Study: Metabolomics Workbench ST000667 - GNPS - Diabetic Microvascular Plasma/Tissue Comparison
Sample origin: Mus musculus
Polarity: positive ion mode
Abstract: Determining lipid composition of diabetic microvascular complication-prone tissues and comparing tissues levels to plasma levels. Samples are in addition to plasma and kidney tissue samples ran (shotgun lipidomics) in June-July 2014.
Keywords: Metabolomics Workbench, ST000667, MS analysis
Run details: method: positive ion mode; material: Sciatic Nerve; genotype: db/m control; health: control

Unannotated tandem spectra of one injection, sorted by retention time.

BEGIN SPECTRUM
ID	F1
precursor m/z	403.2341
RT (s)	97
- 173.0861;3
- 174.0911;9
- 185.0803;3
- 188.1073;8
- 202.1226;5
- 228.1395;12
- 283.2629;3
- 284.2632;4
- 319.1850;6
- 333.1669;3
- 345.1542;7
- 359.1793;3
- 373.1913;71
- 386.2169;3
- 387.2022;7
- 388.2051;9
- 388.2218;5
- 403.2365;100
END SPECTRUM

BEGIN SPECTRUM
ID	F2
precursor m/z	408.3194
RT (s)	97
- 59.0643;95
- 86.0988;83
- 98.9982;5
- 123.1143;24
- 125.0022;100
- 149.0216;29
- 169.0594;28
- 177.1135;28
- 184.0737;57
- 195.0376;60
- 195.1241;37
- 214.2571;71
- 225.0604;24
- 335.2895;10
- 390.3174;11
- 391.2779;74
- 391.3428;21
END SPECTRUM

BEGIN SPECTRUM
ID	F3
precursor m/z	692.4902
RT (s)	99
- 184.0706;4
- 305.2468;3
- 480.3370;6
- 496.3310;3
- 497.3388;25
- 498.3460;48
- 518.3196;8
- 528.3170;3
- 529.1597;4
- 534.2899;3
- 577.5153;7
- 589.1714;5
- 591.1932;4
- 632.2603;18
- 675.2792;5
- 675.3142;3
- 675.4610;18
- 692.4879;100
END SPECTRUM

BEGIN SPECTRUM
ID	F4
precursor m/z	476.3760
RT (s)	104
- 85.0307;2
- 135.1155;1
- 195.0029;1
- 195.0351;2
- 282.2153;1
- 313.2723;10
- 353.2647;1
- 364.1728;2
- 415.2186;9
- 416.1326;1
- 417.3027;1
- 433.2307;47
- 441.3213;2
- 458.2621;1
- 474.7369;2
- 476.3705;100
END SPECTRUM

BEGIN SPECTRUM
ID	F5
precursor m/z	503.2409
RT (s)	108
- 105.0691;5
- 119.0871;6
- 120.9654;12
- 195.0042;8
- 195.0360;7
- 256.9642;3
- 338.9517;7
- 340.2922;13
- 340.3016;3
- 380.2830;6
- 442.2249;3
- 442.2441;13
- 443.1119;8
- 443.2456;4
- 459.2494;35
- 460.2504;100
- 477.1750;2
- 503.2368;4
END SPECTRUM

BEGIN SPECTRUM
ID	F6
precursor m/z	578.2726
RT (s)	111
- 321.2115;5
- 457.2017;100
- 475.2124;42
- 517.2290;3
- 518.2547;97
- 536.2540;3
- 578.2770;17
END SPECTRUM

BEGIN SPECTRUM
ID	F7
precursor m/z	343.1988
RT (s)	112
- 59.0645;2
- 139.0031;2
- 149.0220;1
- 157.0136;4
- 163.0770;13
- 193.0548;5
- 238.9937;8
- 239.0086;4
- 282.9535;6
- 284.2567;4
- 300.9823;3
- 326.2976;5
- 343.1948;100
END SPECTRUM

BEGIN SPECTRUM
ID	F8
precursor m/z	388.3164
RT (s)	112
- 59.0643;100
- 59.0761;13
- 67.0572;19
- 95.0888;17
- 111.0475;12
- 129.0524;53
- 133.0831;7
- 147.0671;56
- 177.1146;85
- 181.9427;31
- 194.0587;16
- 196.0357;32
- 259.1977;70
- 302.3109;20
- 335.2943;11
- 371.2258;33
- 371.3086;84
END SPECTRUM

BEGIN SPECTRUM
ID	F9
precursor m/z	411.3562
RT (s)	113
- 59.0636;21
- 149.0252;4
- 217.0179;100
- 293.0194;4
- 411.3571;27
END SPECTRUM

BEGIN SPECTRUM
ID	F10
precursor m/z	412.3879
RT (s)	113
- 59.0634;84
- 217.0178;12
- 218.0210;14
- 232.9819;5
- 293.0007;4
- 335.1676;2
- 352.2183;2
- 374.2975;6
- 395.3912;2
- 412.3860;100
END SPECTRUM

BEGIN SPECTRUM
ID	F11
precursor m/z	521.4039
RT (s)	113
- 195.0356;20
- 207.1079;5
- 217.0177;15
- 238.9988;3
- 308.1932;22
- 319.1921;5
- 374.2427;25
- 392.2500;49
- 401.1956;100
- 403.2072;6
- 403.2525;4
- 419.1870;4
- 461.2073;15
- 479.1564;3
- 495.2299;3
- 504.2490;8
- 504.3307;5
- 504.3764;29
END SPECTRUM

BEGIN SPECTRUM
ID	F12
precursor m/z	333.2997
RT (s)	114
- 57.0721;17
- 57.0788;10
- 71.0854;14
- 85.1024;17
- 89.0564;26
- 109.0649;10
- 133.0854;21
- 151.0970;34
- 195.0351;100
- 207.1639;27
- 270.2105;23
END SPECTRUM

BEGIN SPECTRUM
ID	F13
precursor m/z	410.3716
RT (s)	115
- 57.0698;3
- 59.0623;19
- 71.0893;4
- 71.0988;4
- 113.1321;4
- 149.0234;100
- 167.0356;13
- 261.1445;7
- 279.1589;14
- 374.3016;27
- 375.2467;6
- 375.3274;9
- 393.2260;45
- 410.3694;9
END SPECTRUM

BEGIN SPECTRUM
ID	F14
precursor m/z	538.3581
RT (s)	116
- 59.0635;10
- 184.0728;5
- 195.0369;4
- 201.1668;3
- 258.1091;3
- 283.0424;3
- 339.2813;3
- 357.3105;3
- 376.3274;3
- 462.3050;2
- 478.1870;23
- 480.2118;5
- 480.3099;38
- 480.3448;100
- 496.2242;5
- 538.3614;87
END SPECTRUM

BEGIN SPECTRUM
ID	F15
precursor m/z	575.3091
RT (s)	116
- 59.0623;11
- 540.3937;1
- 575.3107;100
END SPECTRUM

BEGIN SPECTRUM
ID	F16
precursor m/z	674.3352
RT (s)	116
- 116.9688;16
- 195.0350;95
- 339.2843;32
- 394.0675;5
- 462.2894;27
- 480.3125;100
- 480.3501;22
- 534.3356;23
- 614.3251;6
- 616.1420;6
- 616.1752;47
- 674.3420;93
END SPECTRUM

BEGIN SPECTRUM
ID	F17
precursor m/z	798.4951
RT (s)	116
- 457.1914;7
- 457.2068;25
- 475.2212;24
- 518.2524;100
- 737.4135;12
- 737.4473;10
- 798.4932;70
END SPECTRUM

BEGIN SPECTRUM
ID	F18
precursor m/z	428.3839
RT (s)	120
- 59.0633;34
- 85.0301;3
- 175.0197;1
- 271.1568;2
- 309.2803;15
- 327.0768;3
- 364.3545;1
- 369.1980;1
- 369.2906;4
- 410.3597;4
- 411.2310;3
- 411.3099;2
- 428.3777;100
END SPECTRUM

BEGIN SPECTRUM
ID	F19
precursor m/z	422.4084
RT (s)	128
- 59.0627;1
- 70.0673;12
- 72.0822;1
- 89.1106;1
- 98.0976;2
- 116.9704;1
- 127.1132;2
- 149.0212;1
- 195.0334;3
- 255.2290;1
- 334.3100;10
- 336.3257;12
- 365.3532;6
- 379.3672;31
- 387.3228;1
- 405.3301;1
- 422.4098;100
END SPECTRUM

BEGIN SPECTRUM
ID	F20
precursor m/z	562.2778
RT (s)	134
- 161.9633;3
- 441.2078;75
- 459.2191;23
- 477.2267;5
- 502.2600;100
- 503.2545;5
- 562.2822;30
END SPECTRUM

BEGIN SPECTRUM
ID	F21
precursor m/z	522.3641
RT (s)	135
- 59.0634;21
- 86.1021;1
- 184.0721;9
- 292.2926;2
- 292.3019;2
- 310.3088;5
- 328.3219;1
- 390.2764;2
- 441.2099;1
- 442.3549;2
- 444.9828;2
- 446.2971;2
- 464.3094;37
- 504.3398;2
- 505.3073;2
- 520.6880;1
- 522.3638;100
END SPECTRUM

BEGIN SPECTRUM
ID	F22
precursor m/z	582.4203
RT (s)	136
- 184.0730;34
- 506.3567;4
- 522.2361;2
- 524.3700;100
- 582.4207;11
END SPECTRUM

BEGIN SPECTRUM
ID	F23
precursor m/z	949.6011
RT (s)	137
- 425.2437;4
- 443.2507;18
- 464.3163;3
- 486.2930;100
- 633.4219;6
- 651.4125;2
- 651.4567;2
- 829.6600;8
- 847.6273;8
- 847.6567;26
- 889.6654;4
- 889.6860;9
- 949.5889;59
END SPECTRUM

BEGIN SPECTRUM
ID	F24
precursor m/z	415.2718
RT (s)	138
- 295.1942;100
- 313.2045;38
- 331.2155;3
- 355.2162;20
- 355.2492;4
- 373.2240;6
END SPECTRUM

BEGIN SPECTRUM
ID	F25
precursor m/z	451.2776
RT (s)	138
- 59.0633;83
- 295.2041;100
- 391.1556;35
- 391.1989;18
- 392.3008;71
END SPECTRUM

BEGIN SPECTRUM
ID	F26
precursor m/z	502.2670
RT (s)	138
- 161.9731;2
- 195.0383;1
- 196.0339;2
- 279.8205;4
- 339.2874;3
- 339.8765;4
- 361.2756;4
- 440.2458;1
- 441.2079;18
- 441.9931;47
- 459.2125;11
- 459.2532;20
- 461.1805;6
- 485.3134;3
- 502.2676;100
END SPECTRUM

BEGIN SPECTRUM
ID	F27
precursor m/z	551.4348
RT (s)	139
- 184.0720;8
- 185.0723;3
- 294.2630;3
- 295.0077;2
- 295.1944;100
- 313.2051;42
- 331.2233;3
- 491.2229;10
- 510.1829;3
- 533.2121;2
- 551.4327;73
END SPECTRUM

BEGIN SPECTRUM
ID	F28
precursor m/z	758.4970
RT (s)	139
- 429.1001;2
- 441.2050;58
- 441.9892;6
- 459.2032;7
- 459.2223;31
- 477.2279;3
- 502.2593;100
- 503.1076;6
- 698.2297;7
- 698.3095;6
- 741.4438;4
- 758.5065;96
END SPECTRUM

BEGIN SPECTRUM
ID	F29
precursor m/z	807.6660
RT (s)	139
- 295.1931;40
- 313.2074;17
- 331.2167;3
- 490.2413;7
- 491.2277;3
- 551.2852;4
- 551.4301;100
- 569.4351;17
- 649.4092;18
- 687.3712;2
- 747.3236;5
- 747.3768;36
- 769.6717;8
- 807.6676;41
END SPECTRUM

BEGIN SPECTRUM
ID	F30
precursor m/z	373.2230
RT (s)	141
- 59.0633;6
- 81.0725;5
- 195.0429;6
- 245.2260;7
- 246.2283;15
- 264.2417;28
- 271.9370;11
- 295.1951;100
- 313.2052;34
- 313.3344;6
- 315.1547;8
- 320.3040;9
- 338.2729;18
- 338.3157;5
- 355.1987;8
- 355.2208;11
- 356.1107;16
- 356.2841;6
END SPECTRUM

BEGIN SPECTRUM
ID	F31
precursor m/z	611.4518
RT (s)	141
- 195.0407;5
- 294.2564;3
- 295.1951;96
- 313.2051;47
- 331.2156;6
- 355.2133;13
- 356.0793;5
- 373.2325;4
- 416.2163;7
- 417.1702;5
- 417.2090;4
- 490.2212;5
- 491.2232;7
- 524.3737;10
- 551.1477;14
- 551.4333;100
- 569.4354;12
- 569.4644;4
END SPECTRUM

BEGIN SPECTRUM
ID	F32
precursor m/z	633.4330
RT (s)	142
- 195.0356;8
- 377.2008;16
- 395.2154;7
- 439.3014;3
- 453.1884;26
- 469.1612;6
- 471.1883;9
- 498.1536;5
- 511.1968;5
- 513.2005;5
- 513.2330;3
- 546.3469;4
- 573.2318;9
- 573.4171;100
- 591.4211;22
- 610.4261;3
- 616.1651;4
- 616.1937;14
END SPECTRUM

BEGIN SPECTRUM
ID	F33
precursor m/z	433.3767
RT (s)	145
- 59.0637;3
- 81.0690;1
- 123.1179;8
- 195.0380;7
- 239.0077;2
- 239.0852;1
- 294.2482;2
- 314.2912;4
- 329.0108;1
- 345.2933;3
- 360.2961;39
- 377.2181;6
- 416.3611;5
- 433.3771;100
END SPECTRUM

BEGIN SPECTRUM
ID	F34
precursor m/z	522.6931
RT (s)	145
- 184.0751;100
- 239.0067;20
- 459.2108;9
- 506.3596;29
END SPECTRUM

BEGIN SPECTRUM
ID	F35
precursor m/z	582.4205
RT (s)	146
- 104.1078;2
- 184.0731;10
- 506.3611;6
- 524.3702;100
- 582.4233;11
END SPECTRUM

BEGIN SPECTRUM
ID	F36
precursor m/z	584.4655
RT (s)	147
- 89.0614;3
- 116.9689;5
- 133.0866;5
- 177.1158;5
- 184.0720;3
- 195.0368;41
- 196.0397;5
- 329.3146;4
- 371.2265;13
- 372.0540;17
- 390.0652;3
- 390.2760;4
- 508.3805;3
- 525.3675;12
- 526.3774;40
- 566.0858;4
- 567.4460;15
- 584.4718;100
END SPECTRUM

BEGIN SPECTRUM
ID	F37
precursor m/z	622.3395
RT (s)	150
- 104.1065;3
- 180.9598;2
- 184.0745;3
- 447.2207;4
- 459.2227;3
- 482.3231;15
- 502.2435;3
- 502.2654;4
- 506.2946;3
- 518.1917;3
- 561.1895;2
- 562.2031;14
- 562.2670;4
- 562.2928;2
- 562.3160;8
- 563.3101;7
- 580.1690;18
- 622.3342;100
END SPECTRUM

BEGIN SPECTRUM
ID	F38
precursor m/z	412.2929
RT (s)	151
- 59.0632;9
- 217.0170;24
- 218.0210;24
- 293.0098;3
- 327.2274;3
- 352.0440;6
- 376.3187;100
- 412.2954;63
END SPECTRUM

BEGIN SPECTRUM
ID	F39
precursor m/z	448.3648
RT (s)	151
- 59.0630;56
- 60.0668;2
- 116.9658;9
- 117.9688;2
- 195.0354;14
- 196.0392;18
- 253.0955;1
- 254.0893;10
- 329.2179;2
- 372.0552;6
- 387.2363;2
- 388.2384;11
- 390.0667;5
- 406.2393;1
- 430.3092;3
- 448.3636;100
END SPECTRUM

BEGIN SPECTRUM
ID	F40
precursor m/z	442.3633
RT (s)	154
- 59.0626;19
- 85.0299;5
- 175.1297;3
- 321.2070;32
- 322.2115;100
- 339.2166;11
- 340.2257;28
- 381.2225;6
- 382.2158;7
- 382.2361;18
- 382.2560;7
- 400.2514;8
- 407.3513;3
END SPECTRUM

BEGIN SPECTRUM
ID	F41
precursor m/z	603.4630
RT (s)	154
- 195.0410;5
- 321.2051;100
- 321.2341;10
- 339.2220;36
- 395.1748;36
- 413.1992;22
- 437.2024;19
- 437.2127;11
- 455.1914;11
- 462.5286;12
- 483.1658;12
- 483.2033;76
- 501.1998;4
- 542.2205;25
- 542.2431;8
- 543.2256;15
- 543.2426;4
- 603.4662;74
END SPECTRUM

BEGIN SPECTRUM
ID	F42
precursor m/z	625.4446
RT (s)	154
- 59.0624;5
- 195.0390;43
- 237.0813;72
- 431.0932;7
- 503.1572;100
- 505.1872;36
- 521.1675;7
- 521.2159;44
- 521.2465;15
- 523.1832;22
- 565.2092;61
- 565.2617;73
- 625.4386;63
END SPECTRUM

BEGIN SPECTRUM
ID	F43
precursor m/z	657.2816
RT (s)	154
- 59.0638;14
- 537.2098;7
- 597.2311;2
- 640.3021;11
- 657.2810;100
END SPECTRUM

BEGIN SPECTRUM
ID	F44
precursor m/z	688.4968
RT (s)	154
- 171.1024;9
- 227.1254;33
- 227.1348;17
- 397.2263;56
- 415.2384;21
- 483.3610;56
- 628.2352;3
- 628.2758;11
- 653.4573;100
- 671.4474;27
- 671.4761;3
- 688.5059;80
END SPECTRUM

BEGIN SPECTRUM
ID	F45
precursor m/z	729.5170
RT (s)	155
- 59.0630;8
- 196.0356;4
- 340.3084;4
- 535.2248;5
- 565.1933;7
- 605.1520;7
- 625.4437;5
- 661.1679;25
- 667.1823;17
- 669.2563;6
- 712.3541;2
- 729.5203;100
END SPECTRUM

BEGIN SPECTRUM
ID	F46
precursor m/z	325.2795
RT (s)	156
- 81.0723;19
- 83.0841;5
- 121.1119;6
- 133.1010;6
- 144.9260;6
- 180.1752;28
- 208.1658;76
- 220.9714;8
- 220.9829;59
- 279.2364;35
- 308.2517;65
- 325.2750;100
END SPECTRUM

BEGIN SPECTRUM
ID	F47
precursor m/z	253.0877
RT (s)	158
- 59.0631;43
- 88.9392;2
- 114.9522;2
- 116.9682;69
- 134.9777;4
- 152.9881;3
- 195.0363;100
- 253.0891;14
END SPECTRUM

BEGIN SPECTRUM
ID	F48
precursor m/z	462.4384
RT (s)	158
- 86.1000;2
- 155.1522;6
- 156.1383;2
- 184.0754;2
- 307.3101;8
- 308.2963;11
- 341.0191;2
- 445.1181;4
- 445.1382;1
- 462.4402;100
END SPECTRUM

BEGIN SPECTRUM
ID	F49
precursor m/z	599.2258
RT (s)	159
- 226.9847;5
- 374.9823;6
- 479.1193;20
- 557.1779;100
- 557.2182;11
END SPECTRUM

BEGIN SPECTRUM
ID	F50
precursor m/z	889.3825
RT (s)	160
- 59.0624;8
- 195.0349;28
- 253.0875;100
- 695.3522;26
- 831.3213;5
- 847.3158;2
- 889.3848;21
END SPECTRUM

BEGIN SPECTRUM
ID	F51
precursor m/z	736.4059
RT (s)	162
- 100.1129;11
- 736.4070;100
END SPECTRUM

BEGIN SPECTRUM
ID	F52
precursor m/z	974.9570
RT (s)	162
- 525.1860;2
- 581.2423;20
- 582.2448;4
- 583.2493;6
- 637.3029;100
- 638.3032;30
- 639.2988;6
- 639.3167;14
- 640.3173;7
- 654.3259;27
- 655.3329;14
- 656.3388;4
- 659.2831;75
- 660.2930;4
- 695.3471;4
- 966.4426;22
- 974.9521;73
END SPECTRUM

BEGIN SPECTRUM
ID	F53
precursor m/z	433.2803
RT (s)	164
- 188.1153;4
- 195.0336;16
- 216.1377;9
- 216.1494;4
- 218.1505;8
- 218.1626;4
- 238.0831;5
- 244.9303;5
- 328.2019;5
- 347.1725;15
- 349.1937;5
- 362.1993;8
- 373.0150;3
- 373.1472;5
- 377.2272;19
- 391.0000;5
- 391.2275;3
- 433.2857;100
END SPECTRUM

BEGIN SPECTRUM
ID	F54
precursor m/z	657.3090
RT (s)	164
- 395.0888;3
- 525.1718;3
- 527.1846;7
- 528.1884;7
- 581.2391;6
- 582.2386;6
- 583.2467;18
- 584.2506;39
- 637.3051;17
- 638.3105;12
- 639.3090;12
- 640.3109;100
END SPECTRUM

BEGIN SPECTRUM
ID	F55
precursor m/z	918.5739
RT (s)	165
- 282.2787;4
- 525.1758;5
- 581.2394;26
- 637.3006;100
- 883.3372;3
- 901.3627;12
- 918.5760;62
END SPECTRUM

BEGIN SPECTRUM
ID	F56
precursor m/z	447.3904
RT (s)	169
- 59.0625;5
- 116.9680;5
- 123.1174;5
- 134.9751;1
- 195.0356;33
- 253.0893;15
- 280.9598;1
- 282.9617;1
- 298.9704;1
- 301.0307;1
- 308.2601;5
- 346.3087;2
- 356.2957;1
- 364.9734;1
- 371.0512;6
- 374.3042;26
- 389.0650;4
- 447.3934;100
END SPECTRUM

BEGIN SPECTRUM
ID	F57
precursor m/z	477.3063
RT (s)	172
- 59.0625;30
- 59.0715;6
- 116.9690;9
- 134.9865;6
- 195.0346;70
- 196.0394;13
- 294.3180;16
- 294.9490;3
- 300.2602;4
- 314.9786;3
- 365.1967;4
- 370.1150;2
- 404.3489;7
- 416.8840;3
- 416.9171;4
- 417.2472;3
- 459.3569;5
- 477.3068;100
END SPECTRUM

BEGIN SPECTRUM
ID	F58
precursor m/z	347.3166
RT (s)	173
- 59.0632;7
- 116.9655;3
- 179.0881;4
- 193.0947;8
- 216.0999;4
- 220.9710;7
- 227.1143;4
- 279.0901;10
- 287.0815;15
- 302.9800;5
- 332.1564;100
END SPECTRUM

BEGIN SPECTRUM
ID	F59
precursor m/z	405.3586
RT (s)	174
- 59.0640;100
- 116.9662;27
- 120.0891;14
- 195.0399;78
- 241.0224;19
- 259.0206;40
- 307.1916;43
- 319.2868;22
- 370.3408;95
- 387.2823;98
END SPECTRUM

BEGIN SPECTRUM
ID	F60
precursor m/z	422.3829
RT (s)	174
- 71.0892;2
- 89.0631;9
- 133.0874;9
- 151.0946;18
- 169.1969;6
- 195.0355;13
- 213.2188;6
- 301.2812;6
- 319.2855;100
- 327.0438;2
- 387.3351;3
- 405.2872;3
- 405.3538;35
- 422.3778;32
END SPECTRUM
